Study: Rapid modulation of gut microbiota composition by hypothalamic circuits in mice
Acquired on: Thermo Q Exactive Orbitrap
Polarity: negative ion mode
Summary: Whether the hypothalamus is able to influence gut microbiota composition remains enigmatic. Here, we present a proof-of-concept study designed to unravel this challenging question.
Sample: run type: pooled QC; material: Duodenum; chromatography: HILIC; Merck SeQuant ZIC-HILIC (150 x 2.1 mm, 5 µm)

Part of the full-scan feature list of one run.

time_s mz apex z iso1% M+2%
198 128.070 3.5e5 - - -
198 136.893 3.4e5 - - -
198 231.932 2.9e5 - - -
198 378.159 2.7e5 - - -
198 183.006 1.9e5 - - -
198 541.284 1.4e5 - - -
198 72.993 1.4e5 - - -
198 79.957 1.3e5 - - -
198 325.184 1.3e5 - - -
198 124.016 1.2e5 - - -
198 135.896 1.1e5 - - -
198 118.905 1.1e5 - - -
198 128.321 1.1e5 - - -
198 116.908 1.0e5 - - -
198 390.159 1.0e5 - - -
198 122.977 9.5e4 - - -
198 433.208 9.4e4 - - -
198 339.200 9.3e4 - - -
198 140.987 7.5e4 - - -
198 181.051 6.5e4 - - -
198 221.031 4.7e4 - - -
198 158.010 4.6e4 - - -
198 165.020 4.6e4 - - -
198 184.985 4.1e4 - - -
198 61.975 3.3e4 - - -
201 133.015 6.7e5 - - -
201 119.036 6.1e5 - - -
201 247.003 5.7e5 - - -
201 510.288 5.6e5 - - -
201 196.008 4.4e5 - - -
201 220.963 4.3e5 - - -
201 130.931 4.1e5 - - -
201 339.055 3.1e5 - - -
201 242.013 3.0e5 - - -
201 124.575 3.0e5 - - -
201 218.997 3.0e5 - - -
201 218.013 2.9e5 - - -
201 318.102 2.6e5 - - -
201 554.316 2.6e5 - - -
201 167.039 2.2e5 - - -
201 159.031 2.2e5 - - -
201 547.294 2.2e5 - - -
201 84.010 2.1e5 - - -
201 508.328 1.9e5 - - -
201 107.995 1.9e5 - - -
201 311.168 1.9e5 - - -
201 133.052 1.8e5 - - -
201 265.148 1.8e5 - - -
201 63.993 1.8e5 - - -
201 484.274 1.7e5 - - -
201 308.117 1.7e5 - - -
201 221.013 1.7e5 - - -
201 695.467 1.7e5 - - -
201 349.002 1.7e5 - - -
201 61.986 1.6e5 - - -
201 444.207 1.6e5 - - -
201 241.012 1.6e5 - - -
201 334.133 1.6e5 - - -
201 302.136 1.6e5 - - -
201 406.155 1.6e5 - - -
201 723.498 1.6e5 1 48 -
201 492.242 1.3e5 - - -
201 62.985 1.3e5 - - -
201 445.208 1.2e5 - - -
201 100.005 1.2e5 - - -
201 139.005 1.2e5 - - -
201 165.024 1.1e5 - - -
201 79.956 1.0e5 - - -
201 69.009 1.0e5 - - -
201 393.195 1.0e5 - - -
201 174.024 1.0e5 - - -
201 84.944 1.0e5 - - -
201 379.213 9.5e4 - - -
201 114.021 9.0e4 - - -
201 138.972 8.2e4 - - -
201 225.088 6.2e4 - - -
201 169.015 6.2e4 - - -
201 690.319 6.0e4 - - -
201 633.366 5.4e4 - - -
201 175.062 5.3e4 - - -
201 206.050 4.8e4 - - -
201 163.909 4.6e4 - - -
201 338.113 4.4e4 - - -
204 375.166 6.7e5 - - -
204 164.987 4.4e5 - - -
204 160.843 2.7e5 - - -
204 262.068 2.4e5 - - -
204 685.340 2.2e5 - - -
204 238.021 2.0e5 - - -
204 321.155 7.9e4 - - -
204 301.016 4.6e4 - - -
204 140.982 4.3e4 - - -
204 120.902 3.7e4 - - -
204 162.895 3.3e4 - - -
208 467.192 5.9e5 1 24 -
208 87.009 3.9e5 - - -
208 144.068 3.3e5 - - -
208 308.154 3.2e5 1 16 -
208 83.026 2.8e5 - - -
208 170.047 1.7e5 - - -
208 126.021 9.9e4 - - -
208 697.484 7.9e4 - - -
208 399.166 4.5e4 - - -
208 134.037 4.0e4 - - -
211 251.052 5.3e5 - - -
211 239.077 5.3e5 - - -
211 263.038 3.3e5 - - -
211 182.998 2.9e5 - - -
211 229.006 2.1e5 - - -
211 71.014 1.8e5 - - -
211 276.989 1.4e5 - - -
211 182.023 1.3e5 - - -
211 116.037 1.2e5 - - -
211 278.986 7.8e4 - - -
211 101.025 6.6e4 - - -
211 197.808 5.7e4 - - -
211 162.032 4.9e4 - - -
211 164.048 4.2e4 - - -
211 99.927 3.2e4 - - -
211 165.907 3.1e4 - - -
214 131.036 3.7e5 - - -
214 113.026 1.4e5 - - -
214 247.063 6.6e4 - - -
214 203.998 5.3e4 - - -
214 205.036 4.5e4 - - -
214 121.031 4.1e4 - - -
214 85.030 4.0e4 - - -
214 157.873 4.0e4 - - -
218 254.015 4.3e5 - - -
218 414.065 2.6e5 - - -
218 671.465 2.3e5 - - -
218 187.862 2.1e5 - - -
218 106.042 1.1e5 - - -
218 268.031 1.1e5 - - -
218 189.859 1.1e5 - - -
218 138.861 7.1e4 - - -
218 203.057 6.8e4 - - -
218 155.875 6.8e4 - - -
218 365.131 6.6e4 - - -
218 124.985 6.0e4 - - -
218 187.043 4.5e4 - - -
218 139.016 4.0e4 - - -
218 146.037 3.8e4 - - -
218 164.012 3.3e4 - - -
221 131.047 6.1e5 - - -
221 136.864 3.3e5 - - -
221 699.499 1.9e5 1 51 -
221 850.369 1.6e5 - - -
221 333.028 1.3e5 - - -
221 280.078 1.1e5 - - -
221 296.081 1.0e5 - - -
221 485.165 8.0e4 - - -
221 192.034 7.9e4 - - -
221 112.983 6.8e4 - - -
221 113.019 2.4e4 - - -
224 232.065 5.0e5 - - -
224 150.036 2.6e5 - - -
224 378.159 1.9e5 - - -
224 330.024 1.3e5 - - -
224 217.083 1.3e5 - - -
224 367.093 8.6e4 - - -
224 229.010 8.5e4 - - -
224 176.003 7.4e4 - - -
224 335.135 6.3e4 - - -
224 398.131 6.1e4 - - -
224 181.996 5.6e4 - - -
224 291.018 4.5e4 - - -
224 187.099 3.2e4 - - -
228 304.097 2.5e5 - - -
228 672.470 9.3e4 - - -
228 340.074 8.2e4 - - -
228 403.161 7.6e4 - - -
228 98.908 3.8e4 - - -
228 392.175 3.1e4 - - -
231 142.052 1.3e5 - - -
231 397.096 1.3e5 - - -
231 306.101 8.6e4 - - -
231 283.082 8.4e4 - - -
231 182.922 6.4e4 - - -
231 86.001 3.2e4 - - -
234 258.991 2.9e5 - - -
234 201.023 8.9e4 - - -
234 497.989 4.5e4 - - -
237 194.998 1.7e5 - - -
237 499.331 1.2e5 - - -
237 498.349 8.4e4 - - -
237 479.149 7.7e4 - - -
237 647.344 6.6e4 - - -
237 277.507 4.7e4 - - -
237 313.087 4.1e4 - - -
237 172.099 2.3e4 - - -
241 228.985 2.2e5 - - -
241 90.990 2.6e4 - - -
244 329.031 1.3e5 - - -
244 349.151 7.3e4 - - -
244 337.039 5.8e4 - - -
244 249.055 4.7e4 - - -
244 70.948 2.3e4 - - -
247 512.300 2.6e5 - - -
247 484.274 2.4e5 1 32 -
